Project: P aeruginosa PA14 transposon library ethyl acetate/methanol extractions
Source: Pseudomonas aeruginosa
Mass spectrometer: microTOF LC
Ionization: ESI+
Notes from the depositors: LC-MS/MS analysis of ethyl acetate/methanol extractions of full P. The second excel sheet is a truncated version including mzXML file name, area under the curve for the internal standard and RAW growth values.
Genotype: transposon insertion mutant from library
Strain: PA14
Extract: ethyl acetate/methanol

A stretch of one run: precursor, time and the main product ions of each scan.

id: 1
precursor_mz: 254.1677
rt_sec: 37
m/z  Abundance
70.0627  68
98.0624  76
122.0965  57
125.0755  175
138.0667  52
139.1322  68
151.1151  59
152.1117  50
159.0516  61
166.1298  46
167.1177  447
168.1155  89
194.1302  140
195.1160  999
196.1174  257
209.0915  79
212.1507  48
237.1266  44
254.1677  87
END

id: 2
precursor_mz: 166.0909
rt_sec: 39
m/z  Abundance
70.0681  73
77.0386  178
91.0576  92
93.0701  79
94.0744  50
95.0513  142
102.0428  89
103.0552  750
104.0585  150
105.0439  273
106.0484  84
118.0600  79
120.0827  999
121.0895  60
131.0586  63
END

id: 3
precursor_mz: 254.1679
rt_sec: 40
m/z  Abundance
98.0597  89
122.1107  51
125.0736  204
148.0518  87
149.1084  54
153.0725  72
154.0756  59
166.1300  64
167.1207  245
178.0937  89
182.0450  49
194.1355  100
195.1137  999
196.1121  143
210.9273  51
216.0398  79
254.1640  118
END

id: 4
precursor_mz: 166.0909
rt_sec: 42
m/z  Abundance
77.0408  235
79.0542  70
91.0614  70
93.0707  140
95.0475  104
96.0505  72
102.0440  38
103.0553  999
105.0467  197
106.0682  62
119.0733  48
120.0819  889
121.0847  128
END

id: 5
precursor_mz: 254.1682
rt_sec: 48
m/z  Abundance
88.0419  30
98.0615  115
99.0719  29
106.8439  27
122.0964  81
125.0697  161
152.1038  49
155.0737  40
166.1329  52
167.1162  170
168.1237  81
194.1418  38
195.1133  999
196.0281  38
196.1214  133
197.1312  40
209.1441  34
237.1408  33
238.0938  40
END

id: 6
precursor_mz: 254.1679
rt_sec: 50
m/z  Abundance
98.0583  113
107.0812  60
122.1001  60
123.0950  40
125.0728  370
140.0660  60
153.0644  97
154.0794  38
158.0885  48
167.1195  333
194.1316  32
195.1147  999
196.1166  227
197.1274  98
254.1680  100
END

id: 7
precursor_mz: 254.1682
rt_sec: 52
m/z  Abundance
70.0628  78
122.1038  78
125.0698  117
150.0985  66
154.0677  112
155.0741  48
167.1189  220
168.1270  101
193.1037  76
194.1277  236
195.1161  999
196.1155  163
254.1647  181
END

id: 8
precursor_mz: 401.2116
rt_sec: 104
m/z  Abundance
72.0721  105
115.0804  156
127.0905  190
136.0596  126
141.1089  126
148.0638  152
155.0831  539
169.1366  270
173.0938  139
175.1250  105
183.1128  148
187.0667  110
205.0831  371
231.1142  114
245.1080  131
257.1263  156
273.1695  114
284.1276  270
302.1364  999
303.1349  308
304.1505  110
359.1685  148
END

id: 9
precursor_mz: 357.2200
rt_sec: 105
m/z  Abundance
72.0829  94
84.0552  69
86.0974  129
96.0129  83
110.0363  72
129.1031  66
130.0530  226
131.0585  63
147.0767  418
148.0827  72
184.1665  63
188.0618  162
198.1131  116
211.1417  69
226.1549  77
228.1010  83
228.1973  80
244.1329  999
245.1517  88
254.1506  80
261.1688  63
339.1034  63
END

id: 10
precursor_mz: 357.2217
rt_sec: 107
m/z  Abundance
70.0675  118
84.0811  74
85.0658  35
86.0929  42
115.0912  37
116.0750  45
129.1033  33
130.0553  127
131.0514  33
147.0789  445
148.0826  123
167.0648  42
181.0919  47
183.1578  38
195.0751  38
198.1260  36
222.1248  37
227.1057  181
229.1519  72
244.1293  999
245.1394  123
327.7802  53
END

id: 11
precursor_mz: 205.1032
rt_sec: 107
m/z  Abundance
91.0563  174
103.0639  86
110.0767  86
115.0586  295
116.0569  171
117.0600  340
118.0686  330
119.0677  228
130.0690  284
134.0421  88
142.0656  354
143.0743  469
144.0826  697
145.0853  150
146.0583  999
147.0639  142
155.0584  166
159.0915  238
170.0623  346
178.0259  91
187.0497  91
188.0731  354
END

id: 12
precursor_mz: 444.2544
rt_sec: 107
m/z  Abundance
70.0639  175
140.0709  330
147.0765  106
167.0833  61
168.0747  61
173.1277  90
184.1111  494
185.0927  124
185.1587  75
188.0724  65
193.1482  77
195.1046  65
202.1167  108
212.1060  208
213.0959  140
215.1407  999
216.1362  128
230.1171  619
231.1199  122
236.1416  65
244.1292  185
292.1230  81
END

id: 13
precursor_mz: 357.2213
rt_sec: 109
m/z  Abundance
68.0608  56
86.1003  48
98.0597  54
130.0551  158
140.0889  46
147.0792  342
148.0800  46
157.0647  46
167.0844  126
167.1586  43
168.0910  65
171.0790  54
189.0724  63
210.1229  70
213.0852  83
225.0792  53
227.1014  352
229.1551  80
244.1287  999
245.1264  141
284.1602  46
342.0091  54
END

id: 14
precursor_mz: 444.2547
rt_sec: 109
m/z  Abundance
70.0682  153
86.0975  75
127.0866  70
133.0631  76
140.0707  257
157.0997  61
167.0807  82
169.1299  61
184.1094  266
185.0968  222
185.1626  70
197.1278  76
212.1020  151
213.0909  283
214.0864  104
215.1396  999
217.1400  94
230.1148  983
231.1101  118
244.1326  250
264.1441  73
331.1697  76
END

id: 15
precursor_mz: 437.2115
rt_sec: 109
m/z  Abundance
70.0608  141
136.0770  573
150.0595  79
153.1041  56
156.0519  63
157.1366  72
172.0725  76
175.1208  97
182.0967  63
188.0796  58
203.1070  999
203.1963  51
207.1097  102
208.1136  93
235.1043  72
262.1280  67
281.1598  53
287.1333  51
311.0816  56
314.1694  88
366.1725  102
376.1182  63
END

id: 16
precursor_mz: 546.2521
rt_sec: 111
m/z  Abundance
70.0686  109
110.0698  48
157.0956  280
169.0591  70
185.0936  310
186.0955  50
187.1080  305
202.1163  50
215.1387  163
216.1318  74
225.1172  53
230.1224  74
235.0926  269
236.0929  121
244.1287  78
245.0582  51
288.1382  58
303.1509  51
314.1357  174
315.1256  74
332.1462  999
333.1548  139
END

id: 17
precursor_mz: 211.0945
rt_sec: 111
m/z  Abundance
70.0681  57
81.0465  80
83.0613  94
109.0757  57
110.0710  229
118.0738  45
120.0837  68
135.0874  61
138.0593  57
154.0755  54
162.0965  85
168.0697  999
169.0701  170
182.0879  52
182.9059  47
183.0914  585
184.0983  288
193.0793  97
196.0648  302
197.0560  78
END

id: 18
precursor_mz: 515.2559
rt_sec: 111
m/z  Abundance
127.0923  131
152.1512  87
155.0833  514
186.1249  318
197.1329  103
205.0833  240
206.0772  89
214.1235  254
230.1528  84
245.1139  100
251.1519  87
252.1428  100
257.1307  89
268.1365  120
272.0646  84
284.1228  137
302.1356  999
303.1392  466
316.1265  84
359.1685  89
386.2217  84
394.2039  109
END

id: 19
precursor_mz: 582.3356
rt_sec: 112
m/z  Abundance
84.0809  119
129.1049  656
131.1023  103
183.1559  87
191.1247  85
195.1036  108
212.1044  206
215.1391  999
237.1019  87
239.1520  103
240.1358  333
241.1329  143
267.1459  159
337.1930  116
343.2342  193
351.1660  159
352.1848  127
368.2030  193
465.2610  87
509.4510  100
537.3282  98
564.3046  132
END

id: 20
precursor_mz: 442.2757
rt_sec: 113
m/z  Abundance
70.0659  79
86.0972  82
116.0671  26
133.0632  33
147.0794  28
169.1338  30
185.1655  164
186.1742  21
213.0886  194
230.1152  999
231.1136  71
244.1313  135
END

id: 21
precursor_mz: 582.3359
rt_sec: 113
m/z  Abundance
84.0803  180
129.1027  753
130.1021  90
195.0753  171
197.1277  97
205.0995  68
208.1478  88
215.1388  999
216.1394  99
226.1564  72
239.1519  77
240.1295  316
245.0832  79
261.1279  73
267.1414  73
325.2174  119
343.2396  119
351.1639  257
368.2006  88
465.2462  75
565.3043  72
582.3291  545
END

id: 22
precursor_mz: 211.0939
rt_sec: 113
m/z  Abundance
77.0352  25
82.0538  33
83.0614  29
84.0459  26
98.0597  26
110.0706  201
130.0681  27
140.0737  29
144.0619  33
156.0837  30
166.0726  28
167.0622  53
168.0699  999
169.0726  143
181.0721  37
182.0845  98
183.0927  497
184.0961  103
185.0933  24
193.0771  39
196.0654  511
197.0681  37
END

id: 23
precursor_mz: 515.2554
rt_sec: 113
m/z  Abundance
141.1091  76
148.0730  63
155.0874  186
168.1240  73
170.0967  73
173.1008  84
175.1123  68
186.1259  340
187.1250  65
205.0812  157
210.1228  68
213.0804  81
220.1626  63
227.0916  84
230.1232  71
232.0650  89
268.0845  84
272.1699  63
302.1360  999
304.1507  68
410.6848  81
426.1860  68
END

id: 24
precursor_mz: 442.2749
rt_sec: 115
m/z  Abundance
70.0663  125
86.0981  112
130.0463  31
133.0608  43
147.0755  130
167.0845  38
173.1308  105
185.1672  99
201.1272  21
213.0872  189
227.1016  49
230.1152  999
231.1160  58
244.1300  388
329.1839  32
END

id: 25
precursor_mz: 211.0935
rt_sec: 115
m/z  Abundance
110.0721  80
140.0515  26
143.0616  21
156.0838  30
166.0562  27
168.0699  999
169.0726  143
181.0782  42
182.0851  72
183.0928  511
184.0959  84
193.0735  26
196.0646  564
197.0686  68
END

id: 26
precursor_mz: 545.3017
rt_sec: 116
m/z  Abundance
119.0842  113
150.0595  49
153.1054  67
171.1124  46
181.0918  49
185.0934  88
195.0733  196
199.1110  79
201.1211  45
202.1166  133
213.0899  106
215.1399  999
216.1425  61
230.1161  645
231.1195  46
235.1044  50
298.1844  63
316.1820  320
331.1624  193
332.1448  45
380.1214  51
489.3976  56
END

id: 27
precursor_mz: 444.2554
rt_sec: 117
m/z  Abundance
70.0654  145
86.0956  71
87.0999  40
101.0678  33
102.0555  40
130.0493  63
147.0766  312
169.1340  94
173.1304  261
174.1355  52
185.1643  89
213.0915  182
215.1396  41
227.1077  107
230.1124  481
231.1148  44
233.0698  38
244.1323  999
245.1281  129
324.1209  35
326.1688  54
344.0160  51
END

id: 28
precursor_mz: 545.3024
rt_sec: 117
m/z  Abundance
119.0846  198
156.0717  76
171.1158  76
178.0514  75
186.0920  109
195.0770  183
199.1067  73
203.1039  95
212.1043  186
213.0883  82
215.1390  999
216.1496  188
230.1171  702
231.1147  102
244.1287  87
285.1478  82
298.1816  112
314.1398  105
316.1876  470
317.2029  82
331.1600  162
332.1544  86
END

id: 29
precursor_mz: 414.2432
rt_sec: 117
m/z  Abundance
70.0669  131
86.0963  31
102.0569  37
130.0506  58
143.1164  56
147.0776  430
158.0809  37
171.1499  28
184.1063  29
199.1105  31
204.1059  30
213.1240  253
214.1280  68
227.1073  153
228.1014  29
244.1298  999
245.1361  91
246.1363  32
278.0904  28
280.0815  29
283.0977  38
378.0616  28
END

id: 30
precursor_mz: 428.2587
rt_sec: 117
m/z  Abundance
99.0024  68
115.0874  47
147.0753  527
148.0802  61
157.1367  120
160.0019  60
167.1505  47
183.1520  63
187.1020  52
197.1279  42
211.1429  102
212.1976  49
217.1199  44
227.1037  95
229.1133  52
244.1339  999
245.1380  105
276.1700  44
279.1543  49
292.1230  57
314.1724  95
325.1200  71
END

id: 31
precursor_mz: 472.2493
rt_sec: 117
m/z  Abundance
102.0569  155
155.1218  98
180.1141  258
181.1014  327
182.1107  134
183.1130  319
194.0971  108
199.1105  118
201.1239  149
208.1100  999
209.0938  209
210.0953  118
211.1071  216
226.1228  111
227.0996  165
229.1196  355
324.1668  108
338.1423  185
355.1767  263
443.1950  106
454.2368  448
455.2298  139
END

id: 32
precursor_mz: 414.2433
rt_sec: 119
m/z  Abundance
70.0633  140
87.0998  66
116.0717  34
130.0521  211
143.1195  122
147.0763  464
148.0808  48
156.0758  29
171.1457  51
185.1627  28
194.1236  26
213.1231  202
214.1289  75
215.1322  60
219.1425  27
226.1428  27
227.1048  187
244.1309  999
245.1329  48
250.0927  28
283.1403  26
312.9391  30
END

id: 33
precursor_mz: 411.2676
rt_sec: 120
m/z  Abundance
70.0662  44
96.0693  39
116.0740  127
130.0536  101
142.0647  49
143.1124  91
147.0735  156
155.1217  36
171.1512  125
188.0795  42
199.0726  36
208.0768  34
213.1243  999
214.1280  85
227.1028  66
244.1315  489
250.1230  46
261.0970  39
281.0635  41
379.0906  36
381.2250  36
389.2342  36
END

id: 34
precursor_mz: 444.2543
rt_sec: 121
m/z  Abundance
70.0618  62
86.0945  57
115.0871  62
118.0875  74
147.0769  461
162.0963  58
166.0558  57
169.1335  60
173.1311  184
174.1350  60
181.0715  65
185.1624  105
191.0011  70
199.1020  64
213.1105  60
219.1326  69
227.1004  155
228.1008  74
231.0968  81
244.1311  999
245.1250  244
261.1274  88
END

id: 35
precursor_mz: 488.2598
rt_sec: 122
m/z  Abundance
70.0664  260
86.0958  125
120.0836  169
147.0733  185
148.0934  113
176.0410  150
181.0571  191
182.0461  326
195.1017  128
215.1411  160
217.1369  708
229.1541  999
230.1558  323
233.1241  229
241.0832  185
244.1289  329
245.1232  207
246.0280  232
264.1394  125
341.1837  617
392.1874  113
410.1877  128
END

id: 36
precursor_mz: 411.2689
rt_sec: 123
m/z  Abundance
70.0659  79
72.0800  40
86.0974  20
116.0724  205
169.1337  24
171.1498  112
197.1276  21
199.1447  21
213.1248  999
214.1282  132
END

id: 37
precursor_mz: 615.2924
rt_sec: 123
m/z  Abundance
84.0488  64
129.1049  112
150.0585  90
205.0993  31
209.0952  77
222.1300  74
229.1582  39
240.1343  94
247.1126  999
248.1126  129
249.1043  38
286.1374  93
333.1563  67
334.1452  29
351.1661  173
352.1635  29
358.1500  58
368.1456  31
369.1731  176
436.1779  29
466.2314  84
467.2261  49
END

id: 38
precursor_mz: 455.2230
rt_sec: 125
m/z  Abundance
70.0648  150
84.0728  65
106.0683  60
153.1436  48
167.0845  71
169.1257  51
170.1550  45
181.1363  68
183.1476  50
186.1616  50
195.0704  98
197.1369  63
209.1356  48
213.0852  45
215.1413  999
216.1378  159
229.1616  54
255.1377  45
319.6840  54
326.1666  42
338.1306  56
353.1430  48
END

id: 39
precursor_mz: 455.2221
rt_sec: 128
m/z  Abundance
167.0863  99
169.1337  253
183.1579  55
185.1019  61
195.0775  145
205.0994  56
211.1495  96
213.0889  163
215.1404  999
216.1453  138
229.1451  59
241.0835  123
245.1146  293
255.0763  58
264.1335  55
283.1831  49
292.1271  93
293.1246  59
339.7377  49
357.2025  72
360.1841  49
428.2938  61
END

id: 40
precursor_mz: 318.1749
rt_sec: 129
m/z  Abundance
84.0777  123
116.0738  70
120.0828  293
125.0737  203
129.1079  76
130.0654  132
135.0933  196
147.1166  98
153.1064  207
173.1273  190
181.0977  173
186.0916  103
199.1157  136
216.1239  67
222.1243  84
227.1183  313
228.1172  86
244.1655  301
255.1135  87
272.1343  80
300.1697  999
301.1735  148
END

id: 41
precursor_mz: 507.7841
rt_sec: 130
m/z  Abundance
110.0719  163
155.0999  74
180.1150  76
191.0853  83
209.0905  81
217.1187  999
218.1261  100
235.1185  77
246.1198  73
249.1018  72
266.1281  198
314.1720  617
315.1752  105
327.1540  73
328.1448  75
345.1664  156
346.1523  126
363.1794  247
446.2179  71
473.2259  75
474.2154  167
491.2392  112
END

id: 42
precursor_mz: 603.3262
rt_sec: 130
m/z  Abundance
136.0758  59
147.0771  124
169.1325  63
197.1291  146
227.1078  58
233.1311  46
244.1308  999
245.1339  84
261.1218  51
360.1964  42
407.1937  55
457.2477  23
504.2417  68
END

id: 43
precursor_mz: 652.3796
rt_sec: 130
m/z  Abundance
180.1150  33
181.0979  60
182.1042  39
183.1499  32
208.1085  107
209.0970  48
210.0948  47
211.1419  49
217.1181  315
226.1207  75
276.1645  70
314.1706  999
315.1762  83
316.1757  40
321.1932  100
322.1759  121
339.2034  176
340.2103  32
419.2300  32
427.2606  38
436.2587  48
634.3572  112
END

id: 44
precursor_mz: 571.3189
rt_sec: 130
m/z  Abundance
70.0663  118
71.0692  65
86.0973  95
182.1050  65
183.1558  65
185.1538  71
197.1229  162
213.0905  366
214.1086  102
215.1430  552
217.0882  146
225.1170  132
230.1147  999
231.1228  341
243.1359  512
244.1380  91
266.1570  83
326.1774  100
329.1787  122
391.1095  71
421.7104  69
428.2142  83
END

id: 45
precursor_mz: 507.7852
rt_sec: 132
m/z  Abundance
70.0658  96
110.0723  249
155.0956  213
181.0934  73
191.0833  160
208.1075  167
217.1189  999
218.1186  141
235.1202  130
237.1167  129
266.1243  333
296.1590  79
314.1720  572
328.1729  111
345.1703  199
346.1532  201
363.1764  394
364.1819  85
446.2108  135
448.2671  74
473.2243  94
474.2065  263
END

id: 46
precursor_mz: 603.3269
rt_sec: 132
m/z  Abundance
136.0777  36
147.0774  127
169.1350  109
197.1308  178
227.1012  47
233.1313  89
244.1308  999
245.1328  113
261.1295  62
262.1363  20
326.1673  24
342.1758  24
360.1902  90
407.1936  96
408.1958  24
457.2381  24
504.2436  49
END

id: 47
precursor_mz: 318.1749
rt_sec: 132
m/z  Abundance
70.0681  163
84.0809  149
86.0974  136
118.0668  101
120.0798  186
125.0731  168
147.1130  192
151.0870  96
153.1000  155
181.1001  264
184.1059  139
199.1199  104
214.0582  96
215.1225  115
217.1403  141
227.1201  972
244.1653  669
245.1406  125
255.1177  173
256.1089  144
300.1701  999
301.1713  408
END

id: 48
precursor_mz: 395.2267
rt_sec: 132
m/z  Abundance
74.0605  145
110.0729  524
139.0947  130
155.0935  446
168.0948  116
176.0803  133
183.1472  139
186.0829  107
195.1192  116
199.1057  136
208.1133  113
209.0983  156
217.1234  356
245.1343  142
248.1207  110
249.0997  209
250.1114  127
266.1266  999
267.1246  200
301.1407  185
328.1499  110
330.1029  142
END

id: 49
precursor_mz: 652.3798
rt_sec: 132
m/z  Abundance
180.1151  73
181.0979  69
195.1192  44
198.1294  122
203.1051  47
207.1018  93
208.1092  136
209.0947  51
211.1439  117
217.1178  459
218.1149  51
226.1214  161
276.1757  88
294.1740  54
314.1737  999
315.1775  175
321.1912  120
322.1786  119
339.2009  278
340.2028  52
436.2552  45
634.3613  134
END

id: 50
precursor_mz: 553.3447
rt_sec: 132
m/z  Abundance
70.0681  37
86.0989  42
147.0827  61
167.0820  63
169.1336  50
183.1482  150
184.1076  69
197.1281  81
199.1101  49
201.1290  49
211.1448  247
212.1015  264
227.1147  35
228.1059  36
229.1148  42
230.1133  72
244.1307  999
245.1249  91
327.1691  63
343.2010  51
387.2118  33
440.2470  55
END

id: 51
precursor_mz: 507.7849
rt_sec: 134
m/z  Abundance
110.0730  169
155.0936  103
181.0941  81
191.0822  225
208.1091  115
217.1203  999
218.1264  112
235.1211  125
237.1192  126
246.1243  83
266.1268  278
314.1729  471
327.1555  128
328.1841  116
345.1687  153
346.1564  209
363.1761  311
364.1796  114
446.2214  98
473.2195  92
474.2097  321
491.2360  96
END

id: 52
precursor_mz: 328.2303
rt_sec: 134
m/z  Abundance
70.0673  334
86.0998  236
103.0637  77
120.0812  79
176.1174  84
180.1067  79
181.1003  82
183.1512  194
190.0338  198
199.1013  72
204.9900  72
208.1123  70
211.1306  86
213.1287  135
215.1426  224
216.1384  107
226.1566  89
229.1575  999
230.1692  121
241.0440  72
308.2103  70
322.1828  110
END

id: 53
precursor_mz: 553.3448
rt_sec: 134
m/z  Abundance
70.0611  28
84.0401  21
147.0789  124
167.0712  25
169.1338  41
175.1176  20
183.1527  123
184.1522  22
197.1277  38
211.1447  215
212.1424  49
227.1037  51
229.1582  65
244.1297  999
245.1330  74
292.1980  50
310.2114  71
311.1264  25
343.1999  51
440.2518  29
553.3446  36
END

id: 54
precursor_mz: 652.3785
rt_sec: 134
m/z  Abundance
70.0661  43
130.0536  53
168.1158  53
180.1142  67
181.0944  81
207.1059  59
208.1092  104
209.0977  59
217.1226  224
226.1284  63
276.1707  135
277.1662  73
314.1709  999
315.1782  81
321.1830  50
322.1722  98
339.2035  298
340.2051  67
377.1199  54
436.2548  46
551.3661  51
634.3477  120
END

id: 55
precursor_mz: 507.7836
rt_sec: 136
m/z  Abundance
86.0975  165
110.0677  233
155.0962  221
180.1181  168
191.0879  330
208.1058  171
209.0923  159
213.1269  268
217.1174  999
235.1156  345
249.1089  193
266.1289  358
267.1280  184
296.1584  184
314.1740  853
339.2004  271
345.1609  177
346.1633  190
363.1787  367
364.1873  187
474.2149  458
491.2179  233
END

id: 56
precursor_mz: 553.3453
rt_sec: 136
m/z  Abundance
70.0655  31
147.0778  119
183.1491  135
184.1555  25
211.1459  196
227.1001  49
229.1546  24
244.1309  999
245.1308  116
310.2128  49
407.2624  21
END

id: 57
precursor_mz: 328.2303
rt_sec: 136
m/z  Abundance
70.0665  300
84.0459  49
86.0944  60
98.0604  49
100.0770  62
136.0746  63
146.0424  50
147.0300  52
156.0758  53
165.1048  50
169.1395  49
172.0390  58
174.0344  50
183.1522  86
185.1739  68
198.1278  55
211.1496  62
215.1398  999
216.1466  105
229.1562  627
230.1577  66
276.1697  52
END

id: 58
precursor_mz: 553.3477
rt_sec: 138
m/z  Abundance
147.0780  130
169.1350  29
183.1512  65
197.1294  27
211.1468  161
227.1051  33
244.1330  999
245.1340  79
310.2138  31
343.1997  25
END

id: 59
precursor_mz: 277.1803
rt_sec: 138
m/z  Abundance
70.0649  300
71.0533  61
84.0475  154
86.0967  365
130.0476  263
137.0741  192
139.9985  62
147.0766  234
148.0831  182
151.1260  88
153.1302  73
169.1358  514
170.1413  74
183.1494  999
194.1472  93
197.1305  203
209.1542  106
211.1457  551
227.1029  345
241.1533  69
244.1299  234
264.2057  284
END

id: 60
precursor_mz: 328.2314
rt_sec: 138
m/z  Abundance
70.0662  114
123.0848  47
136.0748  32
144.1081  34
148.0521  37
173.1375  34
183.0701  41
183.1470  96
192.0338  35
199.1017  37
200.0561  32
208.1081  35
215.1411  999
216.1464  78
217.1001  31
226.0462  31
226.1517  34
229.1573  270
239.0398  37
278.0375  31
322.2305  32
326.1323  31
END
